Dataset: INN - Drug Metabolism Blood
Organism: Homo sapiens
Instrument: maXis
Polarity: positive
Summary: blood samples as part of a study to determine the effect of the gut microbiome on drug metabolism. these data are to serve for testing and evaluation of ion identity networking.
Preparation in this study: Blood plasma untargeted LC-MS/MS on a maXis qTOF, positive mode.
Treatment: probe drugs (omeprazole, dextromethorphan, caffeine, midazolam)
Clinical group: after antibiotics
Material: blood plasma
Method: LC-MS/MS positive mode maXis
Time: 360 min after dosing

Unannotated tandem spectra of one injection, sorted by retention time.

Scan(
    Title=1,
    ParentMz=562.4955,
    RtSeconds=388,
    peak_list=[
    (562.5004, 100),
    (560.5176, 71),
    (559.5167, 55),
    (431.3873, 40),
    (459.3794, 26),
    (284.8058, 25),
    (293.2505, 25),
    (545.4913, 25),
    (327.3365, 23),
    (519.3090, 21),
    (477.3954, 21),
    (177.1585, 19),
    (375.3708, 17),
    (543.4703, 17),
    (528.4131, 17),
    (263.1926, 16),
    (394.7875, 16),
    (359.1385, 16),
    (401.4641, 16),
    (473.4097, 16),
    (378.9625, 15),
    (380.3084, 15),
    (323.2214, 14),
    (464.3941, 14),
    (487.3049, 14),
    (354.9674, 14),
    (403.3881, 14),
    (226.9470, 13)
]
)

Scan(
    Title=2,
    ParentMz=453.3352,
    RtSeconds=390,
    peak_list=[
    (453.3345, 100),
    (187.0368, 39),
    (80.9476, 13),
    (284.8133, 11),
    (242.8502, 8),
    (188.0452, 7),
    (82.9396, 7),
    (95.0856, 7),
    (184.1308, 7),
    (263.1166, 6),
    (109.0995, 6),
    (451.1953, 6),
    (283.1517, 6),
    (216.9223, 6),
    (101.0719, 6),
    (289.0591, 5),
    (384.9525, 5),
    (316.1036, 5),
    (295.0150, 5),
    (388.1954, 5),
    (282.8152, 5),
    (326.9379, 5),
    (238.0954, 5),
    (225.1222, 5),
    (90.9737, 4),
    (200.8452, 4),
    (190.9000, 4),
    (412.9764, 4)
]
)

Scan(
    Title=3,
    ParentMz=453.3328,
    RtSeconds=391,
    peak_list=[
    (453.3307, 100),
    (187.0367, 58),
    (188.0435, 22),
    (123.1144, 7),
    (389.9694, 6),
    (161.0983, 6),
    (305.0017, 6),
    (311.1685, 5),
    (290.9334, 5),
    (140.0668, 5),
    (451.2386, 5),
    (406.8392, 5),
    (447.3218, 5),
    (287.0104, 4),
    (325.1084, 4),
    (373.3856, 4),
    (360.7042, 4),
    (381.8033, 4),
    (413.9181, 4),
    (289.7958, 4),
    (439.0176, 4),
    (306.9996, 4),
    (451.1999, 4),
    (281.1054, 4),
    (408.7891, 4),
    (434.1560, 3),
    (332.9739, 3),
    (450.3973, 3)
]
)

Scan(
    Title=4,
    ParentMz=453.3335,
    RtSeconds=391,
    peak_list=[
    (453.3336, 100),
    (187.0355, 84),
    (188.0378, 5),
    (205.0454, 5),
    (451.3537, 4),
    (451.2270, 3)
]
)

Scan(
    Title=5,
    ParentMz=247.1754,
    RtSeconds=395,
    peak_list=[
    (124.0870, 100),
    (206.1404, 13),
    (189.1156, 8),
    (165.1142, 6),
    (213.1429, 5),
    (190.0085, 5),
    (170.0584, 5),
    (165.0906, 4)
]
)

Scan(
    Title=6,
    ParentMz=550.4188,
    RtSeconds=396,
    peak_list=[
    (550.4107, 100),
    (458.3626, 63),
    (183.1164, 41),
    (316.9620, 38),
    (144.0905, 33),
    (237.9174, 33),
    (547.3878, 32),
    (159.1143, 30),
    (119.0804, 30),
    (145.0983, 26),
    (163.1472, 25),
    (82.9426, 25),
    (162.1032, 24),
    (255.2408, 24),
    (309.0997, 24),
    (543.7767, 24),
    (514.3271, 23),
    (80.9464, 23),
    (87.0436, 23),
    (213.9852, 23),
    (420.3406, 22),
    (181.0929, 22),
    (402.2863, 22),
    (127.1181, 21),
    (313.3246, 21),
    (331.2484, 21),
    (385.2552, 21),
    (399.3174, 21)
]
)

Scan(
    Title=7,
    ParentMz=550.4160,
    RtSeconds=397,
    peak_list=[
    (550.4146, 100),
    (81.0695, 38),
    (173.1306, 36),
    (298.3405, 29),
    (133.0996, 23),
    (80.9467, 22),
    (195.1184, 22),
    (145.0971, 21),
    (90.9770, 19),
    (185.1269, 19),
    (513.4769, 18),
    (211.1494, 18),
    (213.1703, 18),
    (485.8505, 17),
    (159.1160, 16),
    (382.0651, 16),
    (227.1816, 15),
    (216.1438, 15),
    (458.3663, 15),
    (122.1025, 15),
    (198.1342, 15),
    (426.3379, 15),
    (119.0838, 14),
    (489.4691, 14),
    (261.1652, 13),
    (318.8905, 13),
    (320.2353, 13),
    (518.4592, 13)
]
)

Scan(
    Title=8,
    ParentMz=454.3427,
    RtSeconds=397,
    peak_list=[
    (187.0357, 100),
    (454.3362, 38),
    (205.0441, 17),
    (383.3421, 7),
    (82.9414, 6),
    (188.0374, 6),
    (216.7928, 6),
    (120.9718, 6),
    (90.9776, 6),
    (315.1249, 5),
    (342.7766, 5),
    (230.1541, 4),
    (321.1852, 4)
]
)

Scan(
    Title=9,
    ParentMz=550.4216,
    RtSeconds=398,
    peak_list=[
    (550.4143, 100),
    (133.0979, 74),
    (107.9655, 70),
    (81.0704, 69),
    (146.1046, 60),
    (171.1176, 58),
    (197.1415, 57),
    (80.9472, 55),
    (357.2564, 52),
    (358.2748, 52),
    (459.3924, 51),
    (298.3479, 45),
    (166.9418, 44),
    (415.0218, 43),
    (123.1159, 42),
    (222.1544, 41),
    (225.1888, 41),
    (143.0835, 40),
    (193.1039, 40),
    (272.2130, 38),
    (317.2246, 37),
    (472.3768, 37),
    (173.1328, 36),
    (176.9937, 36),
    (204.0551, 36),
    (279.2338, 36),
    (161.1320, 35),
    (266.2025, 35)
]
)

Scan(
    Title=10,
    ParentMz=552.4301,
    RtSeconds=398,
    peak_list=[
    (550.6277, 100),
    (550.4200, 17),
    (552.4312, 11),
    (221.1280, 7),
    (298.3459, 7),
    (458.3620, 7),
    (145.1011, 6),
    (209.1325, 6),
    (382.7780, 5),
    (414.3136, 5),
    (197.1352, 5),
    (213.9850, 5),
    (256.8168, 4),
    (175.1472, 4),
    (135.1134, 4),
    (237.1674, 4),
    (513.1469, 4),
    (177.1628, 4)
]
)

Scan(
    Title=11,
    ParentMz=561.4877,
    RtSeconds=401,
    peak_list=[
    (561.4847, 100),
    (559.5168, 60),
    (107.9665, 29),
    (282.2751, 14),
    (309.3243, 13),
    (433.0251, 11),
    (175.8480, 10),
    (291.2738, 10),
    (344.7744, 10),
    (203.0371, 9),
    (559.4705, 9),
    (269.8018, 9),
    (285.8126, 9),
    (327.3301, 9),
    (404.9943, 9),
    (434.4150, 9),
    (184.8819, 8),
    (391.1320, 8),
    (225.8796, 8),
    (271.0141, 8),
    (543.4718, 8),
    (150.1336, 7),
    (415.3963, 7),
    (490.4132, 7),
    (189.1623, 6),
    (499.3284, 6),
    (559.4315, 6),
    (222.8680, 6)
]
)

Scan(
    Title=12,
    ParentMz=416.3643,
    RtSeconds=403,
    peak_list=[
    (416.3664, 100),
    (80.9469, 47),
    (151.0753, 43),
    (150.0694, 13),
    (191.1123, 11),
    (177.0889, 11),
    (372.8887, 9),
    (90.9760, 6),
    (353.3409, 6),
    (152.0792, 6),
    (205.1206, 6),
    (291.2996, 5),
    (279.1189, 5),
    (305.8370, 5),
    (371.8198, 5),
    (414.2353, 5),
    (82.9458, 5),
    (247.1634, 4),
    (138.0561, 4),
    (179.0970, 4),
    (247.8844, 4),
    (361.2186, 4),
    (191.8948, 4),
    (192.1097, 4),
    (388.1764, 4),
    (149.0906, 4),
    (190.8899, 4),
    (371.2107, 3)
]
)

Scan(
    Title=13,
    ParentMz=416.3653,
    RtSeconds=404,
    peak_list=[
    (416.3665, 100),
    (151.0751, 34),
    (80.9468, 23),
    (191.1038, 21),
    (190.9032, 10),
    (217.0837, 6),
    (205.1142, 4),
    (181.9438, 3),
    (184.8914, 3),
    (245.1247, 3),
    (284.8183, 3),
    (141.1601, 3),
    (261.1621, 3),
    (82.9437, 3),
    (119.0838, 3),
    (150.0719, 3),
    (236.0755, 3),
    (373.3063, 3),
    (163.0784, 3),
    (258.9312, 3),
    (329.8288, 3),
    (271.0515, 2),
    (249.8705, 2),
    (261.2501, 2),
    (355.9750, 2),
    (403.6547, 2),
    (97.1008, 2),
    (126.1336, 2)
]
)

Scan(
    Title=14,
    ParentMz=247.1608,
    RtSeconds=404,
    peak_list=[
    (124.0852, 100),
    (125.0928, 24),
    (187.0136, 10),
    (165.1111, 8),
    (82.9436, 7),
    (149.0893, 6),
    (232.8756, 6),
    (230.1459, 6),
    (137.9741, 5),
    (237.8954, 4)
]
)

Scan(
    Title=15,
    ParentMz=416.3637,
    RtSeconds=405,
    peak_list=[
    (416.3676, 100),
    (151.0757, 37),
    (80.9470, 18),
    (152.0782, 8),
    (90.9777, 7),
    (205.1235, 6),
    (191.1105, 6),
    (96.0955, 5),
    (165.0899, 5),
    (314.2005, 5),
    (387.3401, 5),
    (204.0247, 5),
    (314.7868, 5),
    (222.9677, 5),
    (277.2812, 5),
    (132.9833, 5),
    (354.8431, 5),
    (123.0792, 5),
    (188.9066, 4),
    (369.9818, 4),
    (232.9876, 4),
    (275.0808, 4),
    (82.9433, 4),
    (274.0192, 4),
    (187.9892, 3),
    (190.9057, 3),
    (284.8162, 3),
    (414.2961, 3)
]
)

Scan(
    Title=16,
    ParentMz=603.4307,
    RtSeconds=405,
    peak_list=[
    (603.4375, 100),
    (601.4993, 19),
    (601.5298, 13),
    (322.2437, 9),
    (210.9876, 8),
    (344.2224, 8),
    (162.9127, 7),
    (200.0768, 7),
    (218.9234, 7),
    (294.8603, 6),
    (284.7973, 6),
    (368.9014, 6),
    (600.4774, 6),
    (554.8179, 5),
    (281.0815, 5),
    (298.9883, 5),
    (555.9109, 5),
    (263.1030, 5),
    (323.2464, 5),
    (540.4340, 5),
    (415.1408, 4),
    (380.7504, 4),
    (585.4357, 4),
    (242.8506, 4)
]
)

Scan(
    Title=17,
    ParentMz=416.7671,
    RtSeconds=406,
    peak_list=[
    (80.9472, 100),
    (151.0745, 65),
    (414.2924, 34),
    (191.1010, 30),
    (150.0684, 28),
    (136.9803, 27),
    (152.0772, 19),
    (82.9444, 19),
    (178.0944, 17),
    (190.8818, 17),
    (127.1488, 15),
    (205.1214, 15),
    (357.1279, 15),
    (303.9871, 15),
    (271.2802, 14),
    (123.0794, 14),
    (299.8094, 14),
    (214.9940, 11),
    (414.1928, 11),
    (397.3406, 10),
    (283.2601, 10),
    (371.2545, 9),
    (355.1438, 9),
    (361.1312, 9),
    (284.8125, 8),
    (379.0032, 8)
]
)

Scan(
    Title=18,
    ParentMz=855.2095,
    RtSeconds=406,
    peak_list=[
    (855.2158, 100),
    (373.0996, 20),
    (371.1051, 18),
    (372.0993, 17),
    (357.0732, 12),
    (355.0702, 12),
    (190.9023, 11),
    (815.8085, 9),
    (851.5462, 9),
    (358.8215, 9),
    (355.0324, 8),
    (433.0776, 8),
    (742.3288, 8),
    (188.9086, 8),
    (230.9210, 8),
    (375.0487, 8),
    (360.0249, 7),
    (374.1031, 7),
    (852.5442, 7),
    (281.0508, 7),
    (517.0143, 7),
    (284.8156, 7),
    (625.4216, 6),
    (240.0922, 6),
    (443.7418, 6),
    (511.7846, 6),
    (682.3658, 6),
    (815.4821, 6)
]
)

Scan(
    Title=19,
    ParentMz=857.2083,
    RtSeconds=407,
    peak_list=[
    (855.2111, 100),
    (857.2053, 95),
    (855.0629, 9),
    (372.0988, 9),
    (661.9681, 8),
    (373.1022, 6),
    (582.7355, 6),
    (358.0835, 6),
    (284.9918, 6),
    (286.8382, 6),
    (437.2001, 6),
    (306.8130, 6),
    (369.8121, 6),
    (586.6427, 6),
    (685.4463, 6),
    (385.9773, 5),
    (648.9928, 5),
    (254.0180, 5),
    (359.0680, 5),
    (432.0861, 5),
    (694.3256, 5),
    (348.9994, 5),
    (281.0493, 5),
    (343.0135, 5),
    (486.3452, 5),
    (504.8144, 5),
    (639.8114, 5),
    (236.9925, 5)
]
)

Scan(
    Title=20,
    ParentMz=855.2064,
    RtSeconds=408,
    peak_list=[
    (855.2067, 100),
    (373.1000, 22),
    (357.0651, 19),
    (372.1018, 16),
    (371.0992, 15),
    (299.0556, 12),
    (520.6470, 10),
    (445.1373, 9),
    (355.0727, 9),
    (683.3632, 9),
    (223.0628, 8),
    (296.1057, 8),
    (429.0911, 8),
    (536.4329, 8),
    (355.9093, 7),
    (374.1101, 7),
    (446.0854, 7),
    (725.3679, 6),
    (840.5313, 6),
    (447.1417, 6),
    (703.5301, 6),
    (299.0912, 5),
    (384.9940, 5),
    (316.8497, 5),
    (398.8277, 5),
    (646.5906, 5),
    (722.9510, 5),
    (308.7045, 5)
]
)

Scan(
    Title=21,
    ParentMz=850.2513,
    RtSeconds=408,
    peak_list=[
    (371.1068, 100),
    (355.0681, 69),
    (429.0924, 44),
    (445.1167, 28),
    (223.0646, 27),
    (431.0952, 27),
    (299.0659, 23),
    (817.2475, 22),
    (281.0478, 22),
    (504.1164, 20),
    (446.1090, 19),
    (402.8455, 18),
    (235.1309, 17),
    (267.0060, 17),
    (322.8084, 17),
    (190.8938, 15),
    (147.0639, 14),
    (516.6848, 14),
    (846.6024, 14),
    (517.9850, 13),
    (358.9928, 12),
    (512.7839, 12),
    (815.2272, 12),
    (149.0465, 12),
    (401.9894, 12),
    (607.3043, 12),
    (651.1570, 12),
    (620.4438, 11)
]
)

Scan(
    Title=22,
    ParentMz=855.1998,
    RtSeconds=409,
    peak_list=[
    (855.2012, 100),
    (371.1016, 21),
    (355.0669, 19),
    (373.0955, 17),
    (372.1024, 16),
    (374.1083, 12),
    (736.5049, 10),
    (356.0683, 9),
    (82.9460, 9),
    (344.7819, 9),
    (300.0580, 8),
    (149.0401, 8),
    (595.1660, 8),
    (184.0770, 7),
    (190.9024, 7),
    (436.7092, 7),
    (526.6840, 7),
    (437.1977, 7),
    (736.4191, 7),
    (299.1506, 7),
    (358.8107, 7),
    (505.7047, 7),
    (529.7500, 7),
    (628.7859, 7),
    (692.4560, 7),
    (722.9121, 7),
    (773.9624, 7),
    (791.6794, 7)
]
)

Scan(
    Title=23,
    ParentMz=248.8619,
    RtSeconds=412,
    peak_list=[
    (124.0863, 100),
    (125.0914, 24),
    (80.9487, 16),
    (247.2132, 10),
    (82.9469, 7),
    (180.9893, 6),
    (166.1144, 6),
    (126.1067, 4)
]
)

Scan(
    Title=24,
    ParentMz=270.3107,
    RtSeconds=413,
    peak_list=[
    (187.2259, 100),
    (186.2234, 67),
    (213.1440, 63),
    (153.1609, 58),
    (135.0006, 46),
    (151.8704, 40),
    (201.1124, 38)
]
)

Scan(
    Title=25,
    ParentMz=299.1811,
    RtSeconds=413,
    peak_list=[
    (299.1835, 100),
    (158.9641, 17),
    (285.1852, 8)
]
)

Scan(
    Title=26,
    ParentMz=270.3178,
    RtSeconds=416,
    peak_list=[
    (270.3196, 100),
    (186.2238, 17),
    (254.2422, 5)
]
)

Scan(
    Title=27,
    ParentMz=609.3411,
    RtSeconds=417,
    peak_list=[
    (609.3393, 100),
    (606.4415, 24),
    (244.1746, 13),
    (607.3097, 13),
    (551.3284, 11),
    (164.9211, 10),
    (379.0337, 10),
    (195.0987, 9),
    (355.0711, 8),
    (307.1859, 8),
    (468.2616, 8),
    (495.2701, 8),
    (501.4190, 8),
    (192.8858, 8),
    (285.1785, 8),
    (442.6933, 8),
    (442.0371, 7),
    (461.3196, 7),
    (315.1916, 7),
    (445.2349, 7),
    (543.4791, 7),
    (587.9722, 7),
    (607.2294, 7),
    (607.4285, 7),
    (225.0484, 6),
    (550.2789, 6),
    (433.0299, 6),
    (249.1458, 6)
]
)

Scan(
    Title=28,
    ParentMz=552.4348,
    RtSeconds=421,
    peak_list=[
    (550.6300, 100),
    (195.1166, 9),
    (513.3461, 6),
    (182.1057, 6),
    (289.1840, 6),
    (504.3600, 5),
    (428.3139, 5),
    (155.1093, 5),
    (191.9069, 5),
    (107.0853, 4),
    (315.2343, 4),
    (299.2793, 4),
    (323.1838, 4),
    (549.6179, 4)
]
)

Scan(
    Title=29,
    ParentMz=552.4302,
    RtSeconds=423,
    peak_list=[
    (550.6292, 100),
    (460.3716, 13),
    (216.9218, 10),
    (223.8951, 6),
    (372.0642, 5),
    (191.8867, 5),
    (461.3758, 5),
    (145.0958, 4)
]
)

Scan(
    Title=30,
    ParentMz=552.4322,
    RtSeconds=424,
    peak_list=[
    (550.6287, 100),
    (460.3720, 12),
    (552.4273, 12),
    (461.3741, 7),
    (239.1802, 6),
    (216.9222, 5),
    (80.9469, 4),
    (511.2755, 4)
]
)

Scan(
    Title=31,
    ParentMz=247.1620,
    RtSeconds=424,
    peak_list=[
    (124.0864, 100),
    (80.9471, 21),
    (125.0848, 10),
    (189.1144, 7),
    (124.0588, 5),
    (124.0397, 5),
    (227.7544, 4)
]
)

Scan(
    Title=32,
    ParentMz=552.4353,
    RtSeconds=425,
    peak_list=[
    (550.6296, 100),
    (552.4329, 25),
    (461.3772, 16),
    (460.3707, 13),
    (119.0851, 10),
    (142.9408, 7),
    (80.9457, 6),
    (264.1785, 6),
    (197.1322, 6),
    (305.2398, 5),
    (550.3953, 5),
    (131.0869, 5),
    (263.1661, 5),
    (121.0983, 5),
    (187.1432, 5),
    (237.1117, 5),
    (122.1096, 4),
    (195.1125, 4),
    (293.1753, 4),
    (314.8624, 4),
    (438.0355, 4),
    (209.1064, 4)
]
)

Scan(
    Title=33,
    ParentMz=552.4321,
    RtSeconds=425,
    peak_list=[
    (550.6257, 100),
    (460.3708, 30),
    (552.4256, 18),
    (461.3693, 12),
    (298.3468, 7),
    (258.1999, 7),
    (80.9492, 6),
    (380.3062, 5),
    (216.0974, 4)
]
)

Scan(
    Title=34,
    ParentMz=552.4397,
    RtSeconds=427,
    peak_list=[
    (550.6310, 100),
    (460.3752, 17),
    (552.4365, 15),
    (142.9386, 6),
    (131.0861, 5),
    (216.9217, 5),
    (387.2211, 5),
    (511.3163, 5),
    (168.0939, 4),
    (298.3384, 4)
]
)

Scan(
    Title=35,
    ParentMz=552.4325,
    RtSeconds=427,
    peak_list=[
    (550.6296, 100),
    (552.4367, 23),
    (460.3693, 14),
    (142.9386, 11),
    (158.9625, 10),
    (173.1304, 9),
    (216.9192, 5),
    (461.3820, 5),
    (107.9644, 4),
    (93.0729, 4),
    (294.2381, 4),
    (210.8947, 4),
    (483.3656, 4),
    (550.5580, 4)
]
)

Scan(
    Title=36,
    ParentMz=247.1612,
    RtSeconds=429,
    peak_list=[
    (124.0865, 100),
    (80.9477, 15),
    (125.0887, 10),
    (206.1447, 8),
    (230.8910, 8),
    (143.9975, 6),
    (148.0872, 5),
    (235.8990, 4),
    (190.1207, 4),
    (222.8558, 4)
]
)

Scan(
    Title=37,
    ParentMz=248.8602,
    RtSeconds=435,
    peak_list=[
    (124.0863, 100),
    (80.9469, 34),
    (247.1664, 14),
    (125.0869, 12),
    (147.0406, 12),
    (206.1353, 8),
    (165.1161, 7),
    (82.9428, 7),
    (189.1134, 5)
]
)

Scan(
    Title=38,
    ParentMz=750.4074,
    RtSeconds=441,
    peak_list=[
    (709.3828, 100),
    (710.3840, 47),
    (711.3762, 46),
    (175.0331, 15),
    (712.3722, 14),
    (299.0240, 14),
    (293.8660, 13),
    (443.8121, 12),
    (90.9739, 12),
    (694.3558, 11),
    (443.0869, 10),
    (716.0147, 10),
    (713.3774, 9),
    (748.4136, 9),
    (82.9437, 9),
    (190.0556, 9),
    (456.7398, 8),
    (727.9596, 8),
    (331.1469, 8),
    (258.8128, 8),
    (585.7552, 8),
    (352.9183, 7),
    (472.2726, 7),
    (581.3671, 7),
    (709.3167, 7),
    (226.9483, 7),
    (344.7658, 7),
    (329.1324, 7)
]
)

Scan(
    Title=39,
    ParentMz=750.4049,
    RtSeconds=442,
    peak_list=[
    (709.3785, 100),
    (710.3823, 40),
    (711.3827, 39),
    (712.3809, 32),
    (694.3412, 13),
    (335.0562, 10),
    (693.3314, 9),
    (272.0246, 8),
    (317.9171, 7),
    (129.9406, 7),
    (384.3429, 7),
    (410.9861, 7),
    (581.2703, 7),
    (602.9849, 7),
    (609.4861, 7),
    (135.0017, 7),
    (191.0266, 7),
    (508.9565, 7),
    (80.9454, 7),
    (148.9352, 7),
    (165.9285, 7),
    (324.8853, 7),
    (591.4333, 7),
    (713.3909, 7),
    (82.9447, 6),
    (344.8676, 6),
    (385.0603, 6),
    (473.1456, 6)
]
)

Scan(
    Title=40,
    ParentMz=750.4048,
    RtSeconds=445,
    peak_list=[
    (709.3816, 100),
    (710.3893, 48),
    (711.3786, 38),
    (693.3498, 29),
    (712.3812, 26),
    (80.9483, 15),
    (713.3873, 14),
    (696.3514, 13),
    (607.5019, 12),
    (389.2721, 12),
    (473.1499, 12),
    (695.3369, 12),
    (710.3292, 11),
    (216.9273, 11),
    (164.9215, 11),
    (489.1667, 10),
    (694.3390, 10),
    (277.9638, 10),
    (277.2566, 9),
    (184.8906, 9),
    (388.2807, 9),
    (238.0207, 8),
    (718.9528, 8),
    (237.1063, 8),
    (197.9286, 8),
    (242.0064, 8),
    (412.7953, 8),
    (288.1065, 8)
]
)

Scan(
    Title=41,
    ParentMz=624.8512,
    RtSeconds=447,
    peak_list=[
    (622.0325, 100),
    (558.0099, 13),
    (623.0391, 12),
    (540.0079, 12),
    (228.9072, 8),
    (229.9118, 5),
    (269.9320, 5),
    (243.9023, 4),
    (393.9706, 4),
    (455.9892, 4)
]
)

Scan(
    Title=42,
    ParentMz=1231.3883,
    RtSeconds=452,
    peak_list=[
    (120.0804, 100),
    (129.1014, 52),
    (656.5947, 51),
    (86.0951, 49),
    (1217.1318, 41),
    (203.1017, 37),
    (284.1252, 33),
    (1223.8641, 32),
    (1229.0325, 31),
    (1155.5951, 30),
    (1098.0985, 29),
    (1218.2560, 28),
    (200.1010, 27),
    (1226.3595, 27),
    (223.1103, 26),
    (1215.3032, 25),
    (1229.7601, 24),
    (738.3514, 23),
    (1227.7080, 23),
    (1221.8269, 23),
    (1228.1602, 23),
    (575.3030, 23),
    (1008.5367, 23),
    (1220.2848, 22),
    (1214.4135, 22),
    (191.1175, 22),
    (1221.1718, 22),
    (115.0889, 21)
]
)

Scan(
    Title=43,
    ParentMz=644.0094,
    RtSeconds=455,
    peak_list=[
    (644.0098, 100),
    (84.9598, 18),
    (619.6451, 13),
    (86.0961, 11),
    (275.8098, 11),
    (552.1954, 11),
    (613.2114, 10),
    (205.0111, 9),
    (218.9487, 9),
    (624.9834, 9),
    (232.9241, 8),
    (373.9490, 8),
    (543.6650, 8),
    (191.8899, 8),
    (336.8023, 8),
    (457.2044, 8),
    (471.2560, 8),
    (334.7864, 7),
    (555.6669, 7),
    (577.7109, 6),
    (575.7231, 6),
    (503.8919, 5),
    (272.8282, 4),
    (634.1887, 4)
]
)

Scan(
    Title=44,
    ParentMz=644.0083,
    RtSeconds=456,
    peak_list=[
    (644.0153, 100),
    (178.9717, 13),
    (308.9555, 13),
    (552.1921, 12),
    (241.9254, 11),
    (603.8712, 11),
    (466.8026, 10),
    (86.0958, 10),
    (260.7840, 10),
    (514.6951, 10),
    (215.7821, 9),
    (635.8881, 9),
    (136.0728, 8),
    (579.6880, 8),
    (572.9759, 7),
    (572.7899, 7),
    (599.8060, 7),
    (210.9707, 6),
    (398.2735, 5),
    (423.7260, 5),
    (581.5511, 5)
]
)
